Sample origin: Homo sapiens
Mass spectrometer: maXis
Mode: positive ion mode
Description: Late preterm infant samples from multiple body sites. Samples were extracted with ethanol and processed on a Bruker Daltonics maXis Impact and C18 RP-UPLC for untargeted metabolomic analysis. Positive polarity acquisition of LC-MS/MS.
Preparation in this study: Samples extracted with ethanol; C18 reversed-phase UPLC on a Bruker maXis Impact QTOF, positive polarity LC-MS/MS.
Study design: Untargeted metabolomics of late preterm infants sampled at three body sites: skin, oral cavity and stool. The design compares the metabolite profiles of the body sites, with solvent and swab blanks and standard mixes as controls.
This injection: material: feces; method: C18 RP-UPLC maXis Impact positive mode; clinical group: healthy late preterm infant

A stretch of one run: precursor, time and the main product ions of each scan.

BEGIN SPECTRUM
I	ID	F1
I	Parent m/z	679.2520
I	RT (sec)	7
mass	RA
337.1049	513
338.1077	78
365.1357	1000
366.1386	198
367.1442	34
END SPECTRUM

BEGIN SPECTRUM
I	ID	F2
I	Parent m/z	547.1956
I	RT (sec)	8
mass	RA
233.0788	151
337.1038	1000
338.1070	209
339.1089	25
END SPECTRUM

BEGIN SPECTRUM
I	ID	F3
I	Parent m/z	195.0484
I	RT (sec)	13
mass	RA
65.9266	91
66.9338	118
68.9334	171
107.0492	169
107.9597	1000
108.9610	289
109.9584	890
127.9692	148
128.0192	220
128.9340	153
130.9321	232
135.0450	232
140.9278	99
146.9452	180
147.0319	91
148.9416	144
151.9498	226
153.9468	171
END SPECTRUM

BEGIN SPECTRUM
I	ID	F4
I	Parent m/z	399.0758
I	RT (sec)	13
mass	RA
84.9602	328
105.0343	348
149.0588	760
179.0012	250
197.0117	493
215.0221	845
216.9499	406
218.9820	1000
219.9843	391
220.9812	377
234.9589	728
236.9608	248
250.9397	219
258.9634	264
260.9251	171
276.9744	197
372.9409	223
399.0725	276
END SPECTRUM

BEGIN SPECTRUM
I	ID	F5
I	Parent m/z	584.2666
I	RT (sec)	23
mass	RA
147.0760	101
164.1068	108
194.1178	76
196.1327	204
201.0867	119
225.0867	133
230.1385	79
244.1413	57
260.1602	161
321.1434	78
333.1446	104
338.1707	1000
339.1712	211
350.1703	193
368.1817	448
369.1837	100
386.1924	170
548.2450	90
END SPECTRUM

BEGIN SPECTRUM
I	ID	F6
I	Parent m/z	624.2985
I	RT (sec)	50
mass	RA
378.2029	123
379.2062	22
392.1924	31
408.2139	25
426.2256	21
444.2342	22
475.9938	22
477.9895	34
540.0059	96
558.0190	29
588.2778	53
622.0300	1000
END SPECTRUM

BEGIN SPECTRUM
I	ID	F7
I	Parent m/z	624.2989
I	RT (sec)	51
mass	RA
164.1067	23
187.1080	25
230.1376	44
300.1935	23
378.2027	176
379.2055	35
392.1924	46
408.2140	35
426.2226	37
444.2341	30
455.9854	22
477.9895	43
540.0058	107
558.0142	39
588.2776	66
589.2827	26
606.2897	24
622.0295	1000
END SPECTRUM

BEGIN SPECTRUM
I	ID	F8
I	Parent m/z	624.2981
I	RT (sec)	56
mass	RA
187.1076	51
230.1380	76
261.1605	32
300.1915	52
378.2025	268
379.2055	57
392.1920	70
408.2134	62
426.2231	75
444.2347	56
477.9878	38
540.0051	94
558.0168	36
588.2761	154
589.2795	49
606.2860	57
622.0294	1000
624.2992	35
END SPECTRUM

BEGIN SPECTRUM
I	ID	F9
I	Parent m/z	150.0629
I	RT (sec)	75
mass	RA
77.0401	197
95.0498	292
105.0354	1000
106.0372	54
106.0500	46
150.0617	25
END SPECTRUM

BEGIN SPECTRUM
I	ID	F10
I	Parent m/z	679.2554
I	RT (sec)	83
mass	RA
337.1059	497
338.1086	95
365.1365	1000
366.1389	195
367.1446	43
438.2236	26
END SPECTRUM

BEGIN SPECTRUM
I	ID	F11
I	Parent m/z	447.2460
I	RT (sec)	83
mass	RA
86.0973	158
125.1073	538
149.0566	58
153.1026	486
173.1282	73
181.0961	1000
182.1004	137
187.1422	77
189.0891	144
205.0827	65
217.0824	142
231.0477	51
233.0784	168
235.0937	84
243.1367	79
253.1082	65
334.1591	64
337.1104	51
END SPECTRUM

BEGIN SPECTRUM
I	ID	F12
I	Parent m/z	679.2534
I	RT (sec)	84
mass	RA
337.1046	532
338.1084	115
365.1371	1000
366.1403	192
367.1439	25
438.2245	37
END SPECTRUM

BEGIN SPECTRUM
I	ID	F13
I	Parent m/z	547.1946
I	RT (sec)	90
mass	RA
132.1028	30
192.0667	35
197.1262	33
233.0786	143
243.1335	109
334.1008	28
337.1049	1000
338.1094	231
339.1095	23
339.1543	24
351.1556	29
END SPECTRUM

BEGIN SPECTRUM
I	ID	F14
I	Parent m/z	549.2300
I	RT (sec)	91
mass	RA
132.1004	36
192.0645	40
197.1299	60
229.1567	56
230.1387	54
233.0790	109
243.1347	136
307.1658	153
337.1051	1000
337.1837	39
338.1077	171
339.1115	36
351.1544	31
355.1851	36
373.1981	36
392.1945	33
517.2383	53
535.2488	41
END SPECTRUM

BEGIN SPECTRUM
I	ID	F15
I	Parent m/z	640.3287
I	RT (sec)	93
mass	RA
164.1073	252
194.1183	87
196.1338	90
199.1799	69
227.1753	67
230.1367	71
277.1920	594
278.1978	97
281.1494	120
305.1867	284
306.1926	69
307.2021	148
392.1940	65
394.2349	1000
395.2376	268
406.2349	110
424.2460	298
425.2485	87
END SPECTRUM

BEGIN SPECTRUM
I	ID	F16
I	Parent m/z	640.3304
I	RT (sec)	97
mass	RA
164.1068	129
194.1177	81
196.1335	130
199.1820	78
212.1304	71
227.1761	74
230.1372	110
277.1918	584
278.1928	103
281.1502	96
305.1884	268
307.2030	156
335.1983	88
392.1918	86
394.2352	1000
395.2375	221
406.2347	70
424.2441	315
END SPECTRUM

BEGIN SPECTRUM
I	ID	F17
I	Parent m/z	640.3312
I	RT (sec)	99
mass	RA
164.1054	104
194.1173	107
196.1324	128
230.1384	103
277.1921	532
278.1952	98
281.1512	80
305.1877	304
306.1897	70
307.2031	149
325.2104	73
335.1975	101
394.2350	1000
395.2385	224
406.2346	138
424.2453	345
425.2486	84
460.2682	71
END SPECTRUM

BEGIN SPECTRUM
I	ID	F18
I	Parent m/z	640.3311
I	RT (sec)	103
mass	RA
164.1073	138
194.1175	141
196.1334	223
230.1387	175
277.1915	615
278.1947	143
281.1519	107
305.1870	321
307.2017	214
325.2135	100
335.1984	118
392.1931	96
394.2352	1000
395.2376	262
406.2348	204
424.2454	474
425.2499	122
460.2663	119
END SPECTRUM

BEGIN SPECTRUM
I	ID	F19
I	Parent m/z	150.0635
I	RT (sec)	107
mass	RA
77.0407	169
95.0502	322
99.0051	39
105.0353	1000
106.0378	63
END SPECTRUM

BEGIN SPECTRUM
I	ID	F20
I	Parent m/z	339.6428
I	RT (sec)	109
mass	RA
105.0341	961
128.1072	144
131.0015	133
149.0143	93
149.0604	72
151.0092	70
158.9961	73
163.0757	837
167.0241	54
177.0062	77
181.0506	108
215.0236	55
247.0491	121
277.1104	59
337.1044	1000
338.1089	277
END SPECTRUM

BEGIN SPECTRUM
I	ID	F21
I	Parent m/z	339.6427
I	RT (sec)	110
mass	RA
86.0959	42
105.0337	812
149.0130	66
151.0094	43
158.9980	52
163.0759	713
167.0224	61
169.0197	54
169.0505	96
181.0510	97
215.0219	61
247.0484	44
277.1101	65
337.1066	1000
338.1059	201
END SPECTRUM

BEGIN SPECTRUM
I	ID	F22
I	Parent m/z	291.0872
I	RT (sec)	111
mass	RA
84.0821	273
119.0505	128
123.0439	516
130.0870	713
131.0912	109
139.0388	1000
140.0442	54
143.0479	72
147.0435	240
149.0125	87
151.0412	62
161.0599	143
163.0378	80
164.9833	58
165.0538	63
179.0668	71
207.0620	98
215.0195	83
END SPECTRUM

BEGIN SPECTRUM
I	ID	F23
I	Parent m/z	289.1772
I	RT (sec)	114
mass	RA
84.0805	206
111.0454	61
123.0443	208
130.0867	1000
139.0400	517
151.0435	54
161.0604	112
199.0247	112
215.0250	54
217.0365	334
225.1620	64
235.0500	179
241.0358	71
END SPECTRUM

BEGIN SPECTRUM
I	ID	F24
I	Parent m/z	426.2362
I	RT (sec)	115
mass	RA
121.0654	50
125.1079	829
126.1104	75
127.1230	54
133.0605	106
153.1027	726
154.1057	41
155.1183	308
169.1328	178
175.0760	53
181.0974	1000
182.1013	91
183.1139	437
201.1279	41
203.1040	50
229.1238	45
247.1317	53
265.1463	149
END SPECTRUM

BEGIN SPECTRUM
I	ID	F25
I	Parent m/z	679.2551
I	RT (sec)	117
mass	RA
337.1051	578
338.1078	98
365.1366	1000
366.1412	255
367.1408	34
467.1879	20
END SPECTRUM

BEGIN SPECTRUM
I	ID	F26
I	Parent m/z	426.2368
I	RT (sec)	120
mass	RA
105.0352	51
125.1077	687
135.0819	47
153.1019	736
154.1045	65
155.1187	42
159.1181	51
161.0963	46
162.9796	43
175.1099	61
180.9918	70
181.0971	1000
182.1010	58
183.1110	70
211.1134	42
247.1294	57
259.0521	43
265.1422	188
END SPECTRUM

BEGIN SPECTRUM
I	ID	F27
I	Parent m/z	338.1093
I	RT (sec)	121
mass	RA
105.0335	828
131.0027	325
149.0139	408
167.0224	231
169.0212	470
173.0101	228
197.0111	258
215.0218	311
217.0388	311
247.0514	311
319.0576	461
338.1069	1000
END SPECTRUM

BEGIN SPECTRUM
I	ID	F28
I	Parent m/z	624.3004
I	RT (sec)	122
mass	RA
116.0711	30
154.0863	28
235.1449	141
237.1595	22
263.1402	155
264.1443	29
265.1551	52
283.1663	30
293.1505	60
301.1790	34
378.2034	144
379.2065	29
408.2150	57
445.2207	26
477.9907	34
540.0074	91
558.0189	40
622.0319	1000
END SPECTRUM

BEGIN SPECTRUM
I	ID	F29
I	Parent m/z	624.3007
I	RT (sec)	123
mass	RA
116.0709	40
154.0870	30
235.1446	182
236.1487	29
263.1397	199
264.1434	29
265.1552	77
283.1654	39
293.1505	71
301.1769	35
378.2040	164
379.2044	38
408.2133	57
445.2205	29
477.9908	46
540.0078	115
558.0185	42
622.0317	1000
END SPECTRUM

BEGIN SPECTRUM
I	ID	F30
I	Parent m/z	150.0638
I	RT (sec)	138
mass	RA
77.0401	316
95.0499	241
105.0357	1000
106.0411	76
108.0211	46
121.0388	23
END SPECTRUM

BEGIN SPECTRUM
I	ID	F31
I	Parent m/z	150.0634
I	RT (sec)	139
mass	RA
77.0402	233
79.0552	22
95.0121	24
95.0493	422
96.0532	21
105.0352	1000
106.0380	69
107.0517	24
122.0201	22
END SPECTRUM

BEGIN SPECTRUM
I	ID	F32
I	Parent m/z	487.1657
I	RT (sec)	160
mass	RA
151.0865	24
209.0793	356
210.0823	52
226.0273	41
301.0748	1000
302.0781	141
303.0760	52
END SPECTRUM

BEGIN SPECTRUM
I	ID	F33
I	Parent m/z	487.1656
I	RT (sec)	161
mass	RA
144.1023	81
151.0873	57
155.1182	88
183.1134	37
186.0779	81
209.0797	363
210.0830	59
212.1402	58
229.1209	41
240.1343	115
241.1390	83
243.0810	105
263.1075	46
301.0742	1000
302.0777	158
303.1907	88
311.1607	37
484.2652	51
END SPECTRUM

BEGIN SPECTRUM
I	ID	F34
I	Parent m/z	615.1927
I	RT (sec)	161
mass	RA
213.1246	43
299.1524	22
301.0733	126
337.1062	1000
338.1101	182
339.1153	42
495.7629	21
END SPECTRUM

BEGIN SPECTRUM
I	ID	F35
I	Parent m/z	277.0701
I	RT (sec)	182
mass	RA
86.0968	81
103.0557	138
105.0376	70
107.0865	29
120.0816	1000
121.0820	30
124.0873	34
132.1029	26
149.0975	36
161.0620	28
179.0031	46
197.0141	32
204.0447	29
215.0235	106
216.1291	36
223.0941	30
249.0650	33
277.0738	36
END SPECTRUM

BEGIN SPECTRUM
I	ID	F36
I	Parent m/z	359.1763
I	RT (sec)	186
mass	RA
105.0350	878
106.0373	73
128.1083	88
137.0608	219
151.0751	130
161.0608	247
163.0768	1000
164.0810	118
181.0568	80
189.0916	129
199.0646	212
207.0997	64
215.0596	92
215.1395	139
217.0763	630
218.0774	80
233.0710	293
235.0868	833
END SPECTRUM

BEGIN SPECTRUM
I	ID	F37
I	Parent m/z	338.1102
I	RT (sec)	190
mass	RA
86.0971	210
105.0319	464
109.0626	221
110.0717	503
116.0720	212
144.1043	193
151.0419	197
165.0929	221
167.0222	214
181.0487	359
182.1189	234
183.0942	333
194.1196	225
215.0246	230
232.0684	271
233.0704	252
320.1527	214
338.1104	1000
END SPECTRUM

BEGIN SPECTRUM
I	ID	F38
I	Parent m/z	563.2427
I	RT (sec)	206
mass	RA
227.0608	30
245.0713	125
247.0959	90
263.0821	230
264.0866	23
267.1589	25
285.1339	34
301.0984	391
302.1013	49
305.1364	27
319.1092	1000
320.1121	133
321.1193	28
337.1091	33
563.2437	65
END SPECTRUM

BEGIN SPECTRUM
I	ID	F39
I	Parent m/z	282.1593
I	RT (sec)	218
mass	RA
98.9771	97
105.0438	53
105.0706	73
107.0501	1000
108.0528	122
116.9878	75
120.0840	36
121.0663	87
133.0657	552
134.0691	103
145.0660	118
147.0820	302
159.0825	59
161.0977	141
177.0096	50
187.1137	144
207.0355	55
225.0450	57
END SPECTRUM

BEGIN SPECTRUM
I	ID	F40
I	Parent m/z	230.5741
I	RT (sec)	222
mass	RA
77.0395	65
95.0504	118
100.9924	24
105.0351	1000
106.0388	95
117.0023	23
119.0021	23
145.0184	22
149.0615	501
150.0651	76
160.9931	106
163.0295	51
179.0035	247
181.0406	33
197.0141	451
198.0175	39
215.0248	701
216.0280	58
END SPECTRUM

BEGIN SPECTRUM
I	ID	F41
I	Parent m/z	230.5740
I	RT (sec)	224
mass	RA
77.0404	67
95.0501	120
105.0351	1000
106.0384	93
117.0017	26
119.0028	27
145.0185	26
149.0614	489
150.0648	79
160.9928	112
163.0300	48
179.0036	271
180.0063	27
181.0392	32
197.0141	459
198.0179	35
215.0247	717
216.0284	60
END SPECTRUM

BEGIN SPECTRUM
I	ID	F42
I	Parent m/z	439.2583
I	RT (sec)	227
mass	RA
89.0623	79
102.0687	28
105.0348	42
133.0881	135
149.0609	64
177.1128	40
181.0510	44
231.0990	110
233.0808	1000
239.0041	34
247.0905	39
283.0285	62
285.0636	50
301.0990	88
319.1082	32
436.2441	39
437.2178	78
437.2553	181
END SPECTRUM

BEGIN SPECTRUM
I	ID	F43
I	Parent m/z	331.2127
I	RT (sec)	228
mass	RA
105.0349	303
149.0610	1000
150.0644	93
255.1162	69
329.1958	76
331.2131	683
END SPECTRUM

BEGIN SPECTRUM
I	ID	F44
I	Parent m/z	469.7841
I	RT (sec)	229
mass	RA
89.0609	802
102.0696	108
131.0859	106
133.0869	1000
144.0797	207
156.0820	181
166.0912	118
177.1132	443
221.1400	121
240.1153	114
251.0817	157
261.1093	176
262.1252	114
277.1010	112
447.2385	120
467.2652	422
468.2191	114
468.2717	158
END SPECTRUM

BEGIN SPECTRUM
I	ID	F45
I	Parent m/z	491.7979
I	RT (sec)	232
mass	RA
89.0612	689
102.0692	93
124.0818	147
131.0732	71
133.0873	1000
134.0903	72
144.0797	164
155.1017	78
166.0929	85
177.1141	337
218.1017	95
221.1398	88
233.0753	85
251.0824	111
277.1007	90
279.1578	89
281.1401	79
283.1563	80
END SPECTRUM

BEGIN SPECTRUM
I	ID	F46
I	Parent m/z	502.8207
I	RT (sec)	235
mass	RA
73.0307	118
80.0562	134
87.0466	172
89.0616	645
102.0695	221
124.0833	167
133.0879	1000
134.0913	85
144.0806	172
155.0991	149
177.1141	379
221.1362	124
233.0788	101
267.0586	93
277.1084	262
285.0674	136
291.1567	85
295.1526	103
END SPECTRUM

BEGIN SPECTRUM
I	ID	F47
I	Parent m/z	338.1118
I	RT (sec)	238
mass	RA
85.0645	192
93.0704	220
105.0354	433
107.0494	369
109.0675	180
121.0674	286
149.0627	247
149.0962	237
179.0054	190
197.0133	182
215.0257	741
215.0879	167
215.1310	306
225.0435	174
285.0671	300
319.1619	198
336.1895	365
338.1139	1000
END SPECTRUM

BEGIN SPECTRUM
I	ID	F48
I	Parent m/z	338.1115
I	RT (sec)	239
mass	RA
105.0341	586
123.0795	240
125.1003	339
135.0810	295
136.1138	409
151.0751	279
165.0909	232
195.1605	317
197.0124	252
215.0245	605
215.1335	293
241.0777	332
275.0583	654
277.1015	298
285.0681	312
297.0297	257
336.1924	346
338.1094	1000
END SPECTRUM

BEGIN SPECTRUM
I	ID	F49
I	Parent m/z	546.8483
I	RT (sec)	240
mass	RA
80.0557	36
87.0450	37
89.0611	275
102.0689	57
124.0815	40
133.0872	336
134.0896	27
144.0786	44
155.1008	42
177.1146	152
221.1392	38
233.0809	170
335.1843	32
337.1080	1000
338.1132	217
339.1137	26
529.2192	50
545.2982	59
END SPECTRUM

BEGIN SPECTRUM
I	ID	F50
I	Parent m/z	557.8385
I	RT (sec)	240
mass	RA
89.0607	577
102.0691	112
124.0824	113
133.0875	1000
144.0779	245
149.0613	86
155.1040	93
166.0916	180
177.1135	475
188.1050	69
221.1386	127
233.0784	92
259.0893	98
277.0999	254
337.1056	79
349.1666	95
349.1989	70
555.1952	81
END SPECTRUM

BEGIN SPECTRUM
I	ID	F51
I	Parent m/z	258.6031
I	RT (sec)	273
mass	RA
77.0398	27
95.0493	52
105.0337	1000
106.0372	90
133.0162	20
160.9909	69
163.0754	376
164.0786	54
179.0013	175
197.0121	288
198.0161	27
211.0270	29
215.0227	478
216.0271	41
229.0378	28
233.0336	27
END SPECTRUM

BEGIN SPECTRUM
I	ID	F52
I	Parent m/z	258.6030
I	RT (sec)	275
mass	RA
77.0385	27
95.0496	39
105.0337	1000
106.0368	96
151.0296	21
160.9915	79
163.0753	335
164.0789	61
179.0015	186
197.0121	304
198.0140	37
211.0276	23
215.0224	464
216.0247	45
229.0368	26
233.0319	33
END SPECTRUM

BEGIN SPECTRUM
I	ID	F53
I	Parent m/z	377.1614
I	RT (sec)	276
mass	RA
105.0335	247
145.0696	57
160.9910	108
179.0015	231
191.0589	108
197.0120	441
197.0830	198
206.0879	103
209.0677	157
215.0219	768
216.0245	51
255.0547	61
258.1014	1000
259.1034	60
277.0740	78
295.0851	468
296.0873	62
313.0960	284
END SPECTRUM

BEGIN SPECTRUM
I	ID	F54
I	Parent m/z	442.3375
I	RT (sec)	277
mass	RA
105.0340	327
117.0907	565
125.0959	597
135.0801	338
144.0833	351
149.0962	361
159.1170	332
163.0763	568
175.1352	332
213.0970	555
215.0197	343
227.1283	476
229.0968	1000
255.1177	335
261.1055	408
263.0801	340
267.1201	390
313.0938	335
END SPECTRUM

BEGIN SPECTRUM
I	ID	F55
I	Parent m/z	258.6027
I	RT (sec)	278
mass	RA
77.0394	25
95.0495	51
105.0335	1000
106.0371	90
112.9915	26
131.0013	23
133.0166	24
160.9908	112
163.0751	379
164.0790	49
179.0011	281
191.0576	39
197.0119	511
198.0154	36
209.0685	23
215.0223	800
216.0257	63
233.0328	46
END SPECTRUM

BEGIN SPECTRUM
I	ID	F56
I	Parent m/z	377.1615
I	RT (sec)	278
mass	RA
105.0335	221
145.0695	104
160.9911	98
179.0011	231
191.0584	111
197.0117	428
197.0828	218
206.0877	119
209.0677	127
215.0220	743
216.0254	59
233.0326	50
255.0538	52
258.1012	1000
277.0743	88
295.0849	547
296.0882	77
313.0951	301
END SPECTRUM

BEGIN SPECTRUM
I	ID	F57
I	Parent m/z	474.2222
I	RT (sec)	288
mass	RA
117.0696	152
125.0461	176
133.1010	134
168.0655	147
175.1120	204
194.1160	966
225.0851	135
233.0769	258
235.1352	187
245.0679	122
253.1549	137
261.1084	790
262.1115	148
263.0780	198
281.1482	1000
282.1521	193
291.1311	587
292.1358	139
END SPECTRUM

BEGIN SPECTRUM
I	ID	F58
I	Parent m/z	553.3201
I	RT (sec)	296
mass	RA
133.0970	40
163.0759	48
184.0703	132
193.1190	58
194.1168	602
195.1196	85
223.1423	43
239.1343	75
261.1063	69
279.2037	216
280.2059	45
307.1989	1000
308.2015	215
331.0608	49
335.1885	147
337.1001	47
550.3019	55
551.3156	180
END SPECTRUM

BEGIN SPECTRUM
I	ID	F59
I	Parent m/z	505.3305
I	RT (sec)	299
mass	RA
125.0953	49
149.0565	25
163.1106	35
181.1195	36
189.1114	29
191.1021	33
209.1167	47
227.1260	175
228.1300	23
245.1368	65
267.1556	49
283.1533	61
295.1494	58
301.1620	25
453.2467	31
471.2544	52
503.2950	61
505.3305	1000
END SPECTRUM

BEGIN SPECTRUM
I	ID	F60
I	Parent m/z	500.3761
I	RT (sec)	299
mass	RA
117.0697	65
117.0894	45
131.0816	37
133.0991	30
143.0826	54
157.0999	37
175.1098	30
193.1200	33
201.1267	53
259.0907	36
261.1075	1000
262.1098	107
263.1125	31
377.1552	80
378.1624	32
437.1742	108
438.1772	41
497.1964	70
END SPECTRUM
